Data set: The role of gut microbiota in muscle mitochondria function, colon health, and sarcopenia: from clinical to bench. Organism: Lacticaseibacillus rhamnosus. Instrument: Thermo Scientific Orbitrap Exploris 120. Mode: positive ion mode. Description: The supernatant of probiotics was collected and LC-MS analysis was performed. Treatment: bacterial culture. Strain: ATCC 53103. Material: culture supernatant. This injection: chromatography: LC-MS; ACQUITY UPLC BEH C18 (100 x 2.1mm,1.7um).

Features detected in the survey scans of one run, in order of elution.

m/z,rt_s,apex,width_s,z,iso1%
77.0,46,5.1e6,6,-,-
921.1,46,4.4e6,3,-,-
666.4,46,2.2e6,4,-,-
822.5,46,2.1e6,3,-,-
886.1,46,2.0e6,7,-,-
841.6,46,1.7e6,7,-,-
792.4,46,7.7e6,3,-,-
899.6,46,3.3e6,3,-,-
1047.7,46,1.0e6,5,-,-
602.1,47,6.1e6,11,-,-
166.1,47,3.9e6,5,-,-
713.3,47,3.0e6,8,-,-
786.5,47,3.0e6,11,-,-
84.1,47,2.5e6,5,-,-
720.4,48,7.6e6,5,1,36
843.5,48,6.6e6,9,-,-
872.6,48,6.3e6,4,-,-
72.6,48,4.8e6,6,-,-
808.0,48,4.5e6,5,-,-
822.1,48,4.1e6,17,-,-
826.0,48,3.5e6,4,-,-
864.6,48,3.4e6,6,-,-
213.1,48,2.6e6,3,-,-
803.5,48,2.2e6,4,-,-
214.1,48,2.1e6,3,-,-
182.1,48,2.1e6,8,-,-
637.4,48,2.0e6,6,-,-
917.6,48,2.0e6,5,-,-
303.1,48,1.9e6,11,-,-
466.3,48,1.6e6,4,-,-
864.1,48,1.5e6,7,-,-
635.4,48,1.5e6,7,-,-
252.1,48,1.5e6,5,-,-
858.1,48,7.6e6,11,-,-
870.1,48,6.3e6,4,-,-
865.6,48,4.8e6,9,-,-
807.5,48,4.2e6,5,-,-
188.1,48,3.3e6,3,-,-
101.6,48,3.2e6,7,-,-
907.6,48,2.9e6,8,1,73
862.6,48,2.5e6,3,-,-
197.1,48,1.6e6,4,-,-
517.3,48,1.3e6,5,-,-
879.1,49,7.4e6,6,-,-
901.6,49,7.4e6,11,1,49
900.6,49,6.6e6,7,-,-
901.1,49,5.9e6,11,-,-
673.3,49,5.7e6,5,-,-
81.9,49,5.0e6,7,-,-
785.5,49,4.6e6,11,-,-
757.4,49,4.4e6,5,1,35
928.6,49,3.6e6,3,1,60
935.6,49,3.5e6,7,-,-
907.1,49,3.3e6,5,-,-
229.1,49,2.7e6,4,-,-
755.0,49,1.8e6,13,-,-
710.5,49,1.6e6,5,-,-
713.9,49,1.3e6,4,-,-
902.1,50,6.4e6,11,-,-
701.4,50,4.9e6,8,1,28
923.6,50,4.3e6,15,-,-
844.5,50,3.1e6,5,-,-
699.4,50,2.7e6,8,-,-
725.5,50,2.6e6,8,-,-
606.4,50,2.5e6,10,-,-
144.1,50,2.5e6,28,-,-
809.5,50,2.3e6,10,-,-
888.1,50,2.3e6,15,-,-
881.1,50,2.3e6,7,-,-
951.1,50,1.6e6,4,-,-
1048.3,50,1.3e6,4,-,-
230.1,50,9.6e5,3,-,-
301.1,50,4.8e6,3,-,-
844.0,50,4.6e6,11,-,-
607.4,50,3.9e6,11,-,-
936.1,50,3.8e6,6,-,-
830.0,50,3.7e6,6,-,-
866.1,50,3.3e6,9,-,-
885.6,50,2.8e6,15,-,-
600.4,50,1.9e6,13,-,-
757.5,50,1.4e6,8,-,-
577.0,50,1.2e6,5,-,-
340.2,51,2.5e6,3,-,-
724.5,52,6.8e6,6,-,-
77.5,52,3.6e6,7,-,-
836.0,52,3.4e6,7,-,-
801.4,52,3.0e6,7,-,-
852.0,52,2.7e6,6,-,-
591.7,52,2.6e6,9,-,-
754.5,52,1.6e6,13,-,-
104.1,52,1.5e6,13,-,-
1114.3,52,1.0e6,9,-,-
607.1,52,4.6e6,9,-,-
717.4,52,3.9e6,5,-,-
226.1,52,3.7e6,5,-,-
622.1,52,3.5e6,8,-,-
924.1,52,3.4e6,17,-,-
923.1,52,3.2e6,12,-,-
600.7,52,3.0e6,5,-,-
86.8,52,2.8e6,8,-,-
777.5,52,2.3e6,3,-,-
209.1,52,2.3e6,4,-,-
842.5,52,2.2e6,12,-,-
776.5,52,2.0e6,7,-,-
598.1,52,1.9e6,6,-,-
625.7,52,1.7e6,3,-,-
763.5,52,1.4e6,7,-,-
621.7,53,5.0e6,10,-,-
630.1,53,3.8e6,9,-,-
629.7,53,3.7e6,9,-,-
259.1,53,3.2e6,5,-,-
597.7,53,1.8e6,13,-,-
70.1,53,1.8e6,9,-,-
625.1,53,1.4e6,4,-,-
586.1,53,1.2e6,10,-,-
71.7,53,1.2e6,9,-,-
598.4,53,1.0e6,5,-,-
778.1,53,1.0e6,3,-,-
311.1,54,5.0e6,5,-,-
622.4,54,2.8e6,11,-,-
606.7,54,2.8e6,11,-,-
607.7,54,2.1e6,5,-,-
140.1,54,1.9e6,7,-,-
888.6,54,1.5e6,9,-,-
808.5,54,4.1e6,10,-,-
267.1,54,3.3e6,7,-,-
910.0,54,1.0e6,5,-,-
605.4,55,4.3e6,9,-,-
146.1,55,3.5e6,8,-,-
489.2,55,2.4e6,3,-,-
612.4,55,1.6e6,5,-,-
732.5,55,1.4e6,5,-,-
793.4,55,9.3e5,5,-,-
413.2,56,7.9e6,11,-,-
282.1,56,5.1e6,5,-,-
621.4,56,4.1e6,11,-,-
922.6,56,3.5e6,9,-,-
621.1,56,2.9e6,20,-,-
851.5,56,2.0e6,9,-,-
951.1,56,1.3e6,4,-,-
907.1,56,1.2e6,3,-,-
82.3,57,4.5e6,5,-,-
768.5,57,4.1e6,5,-,-
852.5,57,4.0e6,5,1,33
91.6,57,3.4e6,7,-,-
938.6,57,2.9e6,9,-,-
924.6,57,1.5e6,22,-,-
91.7,57,1.1e6,9,-,-
106.5,57,7.7e5,10,-,-
211.1,58,5.7e6,8,-,-
644.8,58,2.9e6,11,-,-
82.3,58,2.9e6,7,-,-
936.1,58,2.4e6,5,-,-
654.4,58,1.3e6,13,-,-
218.1,58,8.2e5,5,-,-
761.4,59,2.0e6,10,-,-
845.4,59,1.8e6,9,-,-
488.3,59,1.8e6,9,-,-
431.7,59,1.6e6,6,-,-
909.6,59,1.6e6,17,-,-
907.6,59,7.5e5,3,-,-
171.1,60,2.2e6,3,-,-
193.2,60,1.8e6,5,-,-
157.1,60,1.4e6,3,-,-
1041.6,60,1.0e6,5,-,-
118.1,60,9.2e5,19,-,-
745.4,60,4.6e6,7,1,36
830.4,60,2.9e6,8,-,-
946.1,60,2.2e6,22,-,-
87.2,60,1.2e6,11,-,-
214.1,60,1.2e6,5,-,-
588.7,60,1.1e6,13,-,-
806.4,60,8.5e5,6,-,-
531.3,61,7.4e6,3,-,-
478.3,61,7.1e6,3,-,-
151.1,61,6.3e6,2,-,-
789.4,61,5.4e6,5,1,40
520.8,61,4.9e6,3,-,-
257.1,61,3.5e6,7,-,-
970.1,61,3.3e6,2,-,-
948.1,61,2.8e6,3,-,-
947.6,61,2.6e6,3,-,-
128.1,61,2.5e6,4,-,-
1014.1,61,2.5e6,3,-,-
179.2,61,2.4e6,7,-,-
886.6,61,1.4e6,7,-,-
110.1,61,9.9e5,6,-,-
846.4,61,8.1e5,3,-,-
588.4,62,9.2e5,9,-,-
805.4,63,1.9e6,8,-,-
297.2,63,1.7e6,7,-,-
191.2,63,8.7e5,5,-,-
873.5,64,5.9e6,7,1,34
517.2,64,2.1e6,3,-,-
637.1,64,1.5e6,26,-,-
593.1,64,5.8e5,8,-,-
615.1,64,1.7e6,9,-,-
930.1,64,1.3e6,3,-,-
185.1,64,1.0e6,4,-,-
435.3,65,5.2e6,11,-,-
393.2,65,4.7e6,10,-,-
644.4,65,2.6e6,5,-,-
856.5,65,2.6e6,9,-,-
154.1,65,2.3e6,5,-,-
694.4,65,1.7e6,8,-,-
213.1,65,1.5e6,6,-,-
755.0,65,1.3e6,5,-,-
897.5,65,1.1e6,8,-,-
205.2,65,1.1e6,3,-,-
906.6,65,1.1e6,7,-,-
813.5,65,9.1e5,7,-,-
583.0,65,8.5e5,15,-,-
75.1,65,6.7e5,6,-,-
137.0,66,4.4e6,6,-,-
757.4,66,8.7e5,11,-,-
640.1,66,5.8e5,7,-,-
650.4,66,3.4e6,7,-,-
659.1,66,3.3e6,7,-,-
651.4,66,3.0e6,21,-,-
636.1,66,2.9e6,16,-,-
944.6,66,2.6e6,14,-,-
866.1,66,2.5e6,11,-,-
945.0,66,2.1e6,3,-,-
930.6,66,1.7e6,9,-,-
453.7,66,1.7e6,6,-,-
358.2,66,1.5e6,9,-,-
612.7,66,1.4e6,14,-,-
822.0,66,1.3e6,10,-,-
931.1,66,1.2e6,7,-,-
807.5,66,1.2e6,13,-,-
889.4,66,1.1e6,10,-,-
71.7,66,1.1e6,21,-,-
603.1,66,1.1e6,6,-,-
805.0,66,1.0e6,13,-,-
101.6,66,9.3e5,5,-,-
637.4,66,8.2e5,14,-,-
670.4,66,7.9e5,4,-,-
908.1,66,7.8e5,6,-,-
604.3,66,7.8e5,3,-,-
100.1,66,6.2e5,11,-,-
916.1,67,5.3e6,3,-,-
651.1,67,4.2e6,19,-,-
636.8,67,3.1e6,27,-,-
635.7,67,3.0e6,24,-,-
901.1,67,2.5e6,7,-,-
479.3,67,2.3e6,6,-,-
341.2,67,2.1e6,7,-,-
627.4,67,2.1e6,6,-,-
612.4,67,2.0e6,9,-,-
935.6,67,2.0e6,15,-,-
283.1,67,2.0e6,6,-,-
617.1,67,1.9e6,5,-,-
641.1,67,1.6e6,10,-,-
627.1,67,1.4e6,16,-,-
669.1,67,1.3e6,4,-,-
305.1,67,1.1e6,5,-,-
253.1,67,1.1e6,9,-,-
256.1,67,8.2e5,5,-,-
218.1,67,8.1e5,9,-,-
713.3,67,5.9e5,5,-,-
152.1,67,6.3e6,4,-,-
414.8,67,5.1e6,13,-,-
415.3,67,2.9e6,11,-,-
162.1,67,2.5e6,33,-,-
229.1,67,2.5e6,5,-,-
673.8,67,1.7e6,4,-,-
777.0,67,1.4e6,13,-,-
930.3,67,1.2e6,5,-,-
1004.7,67,9.7e5,8,-,-
821.5,68,2.2e6,14,-,-
195.1,68,2.1e6,4,-,-
944.6,68,2.1e6,27,-,-
967.6,68,1.8e6,18,-,-
896.5,68,1.5e6,11,-,-
982.6,68,1.4e6,18,-,-
929.1,68,1.2e6,6,-,-
258.1,68,1.1e6,7,-,-
858.1,68,1.0e6,3,-,-
90.1,68,9.9e5,8,-,-
254.1,68,7.9e5,5,-,-
425.8,69,1.5e6,8,-,-
833.5,69,1.4e6,14,-,-
119.1,69,1.2e6,3,-,-
892.1,69,1.0e6,7,-,-
944.0,69,7.6e5,5,-,-
150.1,69,5.7e5,7,-,-
945.1,69,2.1e6,16,-,-
918.5,69,1.1e6,10,-,-
120.1,69,1.0e6,7,-,-
908.6,69,9.7e5,8,-,-
194.1,69,9.7e5,5,-,-
973.1,69,8.7e5,12,-,-
952.6,69,8.6e5,15,-,-
369.2,69,7.8e5,9,-,-
940.6,70,1.4e6,7,1,83
930.0,70,1.2e6,8,1,61
951.6,70,7.8e5,8,-,-
625.7,70,6.0e5,12,-,-
975.6,70,4.9e5,6,-,-
982.1,71,3.9e6,10,-,-
930.3,71,1.8e6,7,1,41
888.1,71,1.7e6,13,-,-
933.5,71,1.1e6,6,-,-
315.1,71,1.0e6,5,-,-
973.2,71,1.0e6,11,-,-
951.1,71,9.7e5,12,1,66
779.5,71,9.7e5,5,-,-
626.4,71,9.3e5,7,-,-
407.2,71,8.4e5,7,-,-
802.0,71,8.3e5,8,-,-
804.5,71,8.1e5,12,-,-
101.7,71,7.4e5,7,-,-
161.1,71,5.6e5,3,-,-
1003.1,71,7.2e6,12,-,-
184.1,71,6.9e6,5,-,-
916.1,71,4.3e6,5,-,-
945.6,71,2.8e6,17,-,-
820.5,71,1.8e6,19,-,-
651.8,71,1.8e6,18,-,-
666.4,71,1.7e6,12,-,-
871.6,71,1.6e6,6,-,-
688.8,71,1.6e6,3,-,-
799.0,71,1.6e6,18,-,-
945.3,71,1.3e6,14,-,-
972.6,71,1.2e6,15,1,84
776.5,71,1.2e6,20,1,52
669.8,71,1.1e6,4,1,57
73.3,71,1.1e6,27,-,-
932.1,71,1.1e6,15,-,-
298.2,71,1.1e6,16,-,-
385.2,71,8.8e5,9,-,-
962.1,71,8.6e5,11,-,-
656.1,71,8.3e5,8,-,-
655.8,71,7.9e5,12,-,-
448.3,71,7.9e5,5,-,-
604.3,71,7.8e5,5,-,-
197.1,71,7.5e5,13,-,-
603.4,71,7.3e5,15,-,-
92.1,71,6.7e5,12,-,-
654.1,71,6.4e5,7,-,-
613.1,71,6.3e5,14,-,-
675.4,72,6.5e6,17,-,-
377.7,72,3.5e6,13,-,-
368.7,72,2.4e6,9,-,-
267.1,72,2.3e6,5,-,-
665.1,72,2.2e6,11,-,-
436.8,72,1.9e6,9,-,-
821.0,72,1.7e6,17,-,-
226.1,72,1.6e6,6,-,-
181.1,72,1.2e6,7,-,-
896.1,72,1.1e6,12,-,-
670.1,72,9.2e5,9,-,-
683.8,72,7.3e5,14,-,-
652.1,72,7.0e5,5,-,-
86.1,72,6.5e5,12,-,-
108.1,72,6.5e5,14,-,-
76.6,72,6.1e5,15,-,-
284.1,72,5.6e5,9,-,-
626.1,72,5.2e5,11,-,-
979.6,73,1.3e6,15,-,-
244.1,73,1.2e6,9,-,-
874.1,73,1.1e6,9,-,-
655.1,73,9.2e5,9,-,-
654.8,73,7.6e5,8,-,-
943.3,73,5.2e5,12,-,-
102.1,73,3.2e6,13,-,-
641.8,73,1.9e6,13,-,-
459.3,73,1.1e6,9,-,-
447.8,73,1.0e6,8,-,-
479.8,73,1.0e6,3,-,-
665.8,74,3.4e6,10,-,-
479.3,74,1.9e6,3,-,-
642.1,74,1.5e6,17,-,-
895.6,74,1.1e6,11,-,-
929.3,74,5.7e5,5,-,-
604.3,74,5.0e5,7,-,-
659.1,75,2.7e6,6,-,-
390.7,75,2.2e6,13,-,-
632.7,75,1.3e6,7,-,-
391.2,75,1.2e6,5,-,-
1002.1,75,9.3e5,3,-,-
764.5,75,9.1e5,13,-,-
940.1,75,6.9e5,7,-,-
626.7,75,6.8e5,4,-,-
676.8,75,6.7e5,6,-,-
640.4,75,6.4e5,11,-,-
319.1,75,5.3e5,8,-,-
186.1,75,7.4e6,7,-,-
399.7,75,7.0e6,11,-,-
690.1,75,4.8e6,15,-,-
89.1,75,4.7e6,3,-,-
923.6,75,2.5e6,10,-,-
1004.2,75,2.5e6,23,-,-
166.1,75,2.3e6,5,-,-
960.6,75,2.0e6,11,-,-
501.3,75,1.6e6,8,-,-
893.6,75,1.3e6,3,-,-
888.6,75,1.1e6,16,-,-
974.3,75,9.5e5,3,-,-
214.1,75,7.5e5,9,-,-
